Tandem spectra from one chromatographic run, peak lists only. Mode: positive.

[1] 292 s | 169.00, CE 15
strong (>30%): 60.995 64.048 65.012 65.068 66.881 69.081 69.899 73.105 74.047 74.083 74.095 77.045 78.025 90.881 93.977 98.138 104.916 108.033 109.112 116.948 117.048 117.838 118.038 119.070 123.996 125.038 127.929 130.077 136.965 137.129 137.861 138.107 149.155 152.053 152.919 161.034

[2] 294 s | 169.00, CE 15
strong (>30%): 54.969 56.907 57.967 65.072 66.017 68.942 69.050 73.960 77.035 79.987 82.045 82.888 85.940 86.982 90.068 93.117 93.962 97.867 99.023 100.005 101.990 110.976 114.080 118.904 121.046 122.035 128.911 131.144 132.050 137.177 140.837 143.812 144.866 150.061 153.922 163.818

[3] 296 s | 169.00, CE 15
strong (>30%): 52.072 54.913 54.968 55.954 57.945 58.054 60.004 64.078 67.093 71.101 72.037 72.051 72.955 84.082 89.933 90.970 95.915 96.078 99.045 101.942 103.949 106.013 106.920 109.924 111.950 115.016 115.096 118.142 120.163 121.105 130.133 132.098 133.075 139.128 143.908 166.067

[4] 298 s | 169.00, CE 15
strong (>30%): 53.902 57.909 57.957 58.932 58.943 62.978 63.056 64.014 65.058 67.960 71.919 72.949 73.059 77.020 78.044 87.047 88.957 89.964 92.892 93.068 99.853 101.869 113.063 114.908 117.860 120.993 125.145 125.969 126.050 126.866 127.972 131.863 143.924 149.940 158.876 165.208

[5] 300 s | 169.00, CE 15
strong (>30%): 59.948 63.035 64.076 67.017 67.028 70.055 70.069 73.019 78.096 83.008 94.120 101.026 107.914 111.046 115.947 119.940 120.984 123.042 125.947 127.827 131.022 134.926 135.031 135.179 140.002 144.856 144.996 159.085 164.215
medium (5-30%): 56.086 60.027 76.095 76.886 77.985 93.016 100.099

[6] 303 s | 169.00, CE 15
strong (>30%): 53.046 60.009 60.073 63.023 64.068 69.007 69.973 71.025 74.939 76.983 77.906 79.047 84.078 84.950 85.896 87.982 91.076 91.895 91.906 92.919 94.007 96.127 113.844 113.876 115.027 116.101 123.910 129.173 134.166 134.922 136.179 138.086 140.920 141.907 150.072 167.007

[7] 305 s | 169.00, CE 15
strong (>30%): 51.013 53.055 55.084 56.912 58.953 60.089 60.982 61.994 63.941 67.881 68.975 69.004 69.081 69.085 69.917 73.987 78.033 81.922 92.114 94.102 96.044 96.960 96.967 97.885 99.909 108.939 117.050 120.950 127.953 129.833 131.832 132.113 141.174 144.899 156.866 165.920

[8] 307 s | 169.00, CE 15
strong (>30%): 53.896 60.001 62.913 62.986 63.908 69.927 72.007 73.040 80.057 82.058 87.120 93.001 95.874 96.923 97.081 99.065 104.006 106.069 110.039 110.073 114.068 114.970 115.896 116.067 121.027 122.927 126.057 126.125 126.913 127.095 133.075 137.039 139.135 148.121 150.173 157.949

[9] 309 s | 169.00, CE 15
strong (>30%): 58.070 58.988 61.927 62.958 66.886 67.881 69.923 71.924 73.883 74.096 74.963 77.089 79.021 87.061 92.909 92.924 101.066 103.067 103.926 107.958 117.149 118.877 122.938 127.164 129.878 129.980 131.879 134.133 135.832 138.859 138.889 140.178 146.169 153.982 154.111 157.988

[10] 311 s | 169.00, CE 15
strong (>30%): 52.898 57.020 59.927 59.961 61.085 63.035 63.074 64.009 66.924 66.928 68.909 70.949 74.073 74.098 75.939 75.987 76.914 78.004 81.928 89.932 97.067 105.928 111.901 112.081 112.093 113.041 117.010 122.944 123.057 130.017 130.945 131.973 133.049 140.071 151.976 155.160

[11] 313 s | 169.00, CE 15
strong (>30%): 50.032 57.922 66.028 70.070 70.898 71.003 71.994 75.987 78.994 82.866 85.942 85.987 86.906 91.089 92.122 94.864 95.902 97.014 102.122 105.936 111.013 111.027 117.054 128.967 133.160 135.018 135.985 136.862 137.144 141.010 141.054 142.891 144.906 149.980 149.996 161.080

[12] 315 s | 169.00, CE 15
strong (>30%): 58.977 62.012 65.995 66.064 66.099 67.088 72.986 73.083 74.013 80.911 81.058 81.883 83.030 83.898 83.934 86.114 86.892 87.097 90.038 91.880 93.018 93.085 98.939 99.994 104.849 105.943 109.844 126.025 127.156 137.158 141.006 143.156 144.191 154.128 165.810 166.847

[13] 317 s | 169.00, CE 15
strong (>30%): 61.060 63.994 64.042 64.987 65.086 68.052 68.973 69.900 70.014 70.073 71.017 73.932 76.097 77.934 80.940 81.117 81.960 82.029 84.043 88.951 90.112 94.963 95.020 95.088 95.936 96.856 97.094 101.910 103.875 104.846 116.936 117.963 121.976 123.125 125.013 138.100

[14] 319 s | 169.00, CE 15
strong (>30%): 52.008 56.002 58.887 58.922 60.994 63.042 64.984 65.036 68.073 69.911 69.927 71.078 72.029 72.103 72.923 74.953 77.055 77.952 79.097 81.057 81.113 85.017 85.952 88.897 97.992 115.021 115.978 121.043 125.073 125.828 131.101 133.077 136.818 138.030 151.010 165.051

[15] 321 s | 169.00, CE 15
strong (>30%): 53.940 56.062 61.009 61.991 65.000 69.951 73.074 74.047 77.979 79.090 84.078 86.932 88.912 90.915 95.124 97.868 98.981 107.113 125.061 128.050 128.927 131.935 132.090 132.997 136.096 137.183 142.859 144.157 144.893 147.024 150.023 157.028 162.126 162.877 164.036 166.162

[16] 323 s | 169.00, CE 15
strong (>30%): 52.966 57.956 58.932 61.086 62.926 63.050 68.892 71.008 71.045 73.008 73.886 74.084 75.968 84.046 84.121 89.108 89.908 90.860 91.018 100.007 100.892 102.867 106.079 108.979 110.101 111.086 114.024 115.904 118.994 125.049 133.024 136.008 139.881 144.047 147.050 151.094

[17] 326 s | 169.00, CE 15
strong (>30%): 51.921 53.004 53.014 60.940 62.023 62.093 62.963 62.980 65.004 67.944 69.070 69.927 71.030 71.086 79.890 80.048 85.039 90.920 99.133 101.092 101.899 102.920 102.965 107.935 115.058 117.890 118.901 127.994 130.066 131.979 132.149 152.827 153.179 158.103 158.841 164.919

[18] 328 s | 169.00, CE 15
strong (>30%): 50.066 59.935 60.923 62.999 66.991 67.091 70.003 70.941 71.058 71.077 72.023 84.057 84.882 91.042 92.071 92.881 97.042 100.851 122.106 123.074 124.087 126.050 127.970 128.911 130.066 130.082 131.015 132.074 137.116 138.152 144.987 151.179 153.103 158.058 158.805 167.067

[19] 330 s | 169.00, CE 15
strong (>30%): 54.045 58.902 59.002 60.042 61.017 61.059 61.991 62.901 63.072 67.003 70.039 70.906 70.974 71.899 74.085 83.988 91.977 93.125 94.975 95.991 97.966 100.851 107.900 114.095 116.855 118.019 120.141 132.853 132.994 135.028 137.114 139.909 143.183 143.992 144.961 154.928

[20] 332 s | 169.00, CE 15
strong (>30%): 52.917 57.085 61.897 65.022 66.997 68.988 69.051 70.892 77.013 83.054 84.047 95.089 95.981 96.086 97.100 99.937 107.148 108.083 115.132 116.094 118.052 118.080 118.854 124.102 126.089 129.102 136.884 137.039 137.941 138.913 140.826 148.819 151.902 156.060 160.096 166.149

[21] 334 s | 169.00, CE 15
strong (>30%): 59.899 61.067 64.064 64.889 64.898 67.882 67.951 68.050 70.017 70.090 71.998 72.085 75.003 75.048 79.917 80.975 84.024 92.992 94.039 96.871 100.085 101.908 104.849 115.016 116.880 117.964 123.006 135.040 135.096 137.020 141.149 143.971 144.880 146.951 147.901 164.201

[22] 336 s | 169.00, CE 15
strong (>30%): 57.902 59.920 60.062 63.985 66.005 68.882 68.885 74.925 76.938 78.914 79.031 79.892 80.932 86.011 87.005 89.054 103.927 108.071 110.858 110.925 112.934 116.120 121.085 122.065 123.027 123.047 124.008 124.860 133.822 133.970 141.071 143.000 149.924 149.948 157.980 165.956

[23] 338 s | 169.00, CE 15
strong (>30%): 50.918 52.920 55.020 56.017 56.908 66.941 66.966 67.896 68.880 68.926 69.890 70.889 71.018 75.033 76.982 78.914 85.042 86.990 92.046 96.134 98.125 108.109 111.073 119.916 124.882 128.033 129.059 136.006 136.992 141.054 144.820 146.911 151.016 157.805 159.996 162.835

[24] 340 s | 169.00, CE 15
strong (>30%): 51.907 60.056 62.036 63.043 63.968 65.925 65.970 67.969 72.092 78.069 83.055 90.943 93.028 93.925 97.037 97.129 98.060 101.104 109.986 120.115 122.895 124.993 126.043 127.151 129.945 132.169 138.109 138.821 138.848 138.962 140.134 142.987 143.153 161.829 163.973 165.123

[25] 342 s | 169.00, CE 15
strong (>30%): 51.068 56.004 56.946 63.036 64.015 64.063 71.964 75.939 81.012 91.977 92.011 92.126 94.084 95.877 99.868 109.058 114.871 115.025 118.033 121.113 123.133 125.945 125.964 128.033 129.143 130.153 131.847 132.873 133.999 135.047 136.150 150.173 154.155 156.152 156.800 167.211

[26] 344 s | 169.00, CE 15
strong (>30%): 53.069 53.084 53.977 56.890 58.902 58.989 60.979 67.940 68.970 69.889 69.912 70.001 73.082 73.945 79.932 81.924 82.904 86.968 87.110 88.869 89.056 90.920 93.990 104.959 110.933 117.882 118.986 120.045 122.957 127.896 134.052 137.034 139.881 144.021 150.961 165.892

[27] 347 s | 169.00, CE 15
strong (>30%): 52.013 58.991 60.090 62.988 62.996 64.077 65.001 66.941 67.055 68.019 68.928 68.942 72.879 74.004 76.091 91.052 92.858 107.987 108.068 111.973 123.883 127.004 127.845 127.933 128.855 128.917 129.006 133.978 136.071 146.960 147.968 151.089 152.033 152.076 162.811 165.186

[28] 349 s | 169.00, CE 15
strong (>30%): 50.040 52.920 64.942 66.014 67.010 71.090 72.963 75.996 79.068 82.984 86.119 87.870 92.105 93.975 94.905 95.041 96.059 100.001 100.852 104.032 107.880 111.841 114.847 115.941 116.072 117.879 121.923 125.094 127.112 128.051 129.060 129.837 134.045 136.947 143.121 164.164

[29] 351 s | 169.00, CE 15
strong (>30%): 56.062 58.001 58.985 60.050 60.945 62.003 62.055 64.025 69.033 70.040 70.927 73.100 74.013 82.052 91.907 91.954 95.875 95.878 95.895 98.900 105.859 109.011 112.139 113.120 119.855 123.153 124.851 125.869 127.979 130.975 131.948 132.058 141.039 148.938 154.899 166.929

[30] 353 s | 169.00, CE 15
strong (>30%): 54.942 59.960 66.004 68.879 70.024 72.001 73.076 74.087 81.071 82.029 83.952 89.867 91.049 94.913 95.089 95.103 99.080 102.881 107.108 122.057 127.863 128.121 129.071 131.140 132.946 134.163 136.059 140.059 143.003 144.173 145.889 147.040 152.080 152.872 160.071 167.059

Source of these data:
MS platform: Waters SYNAPT G2-S
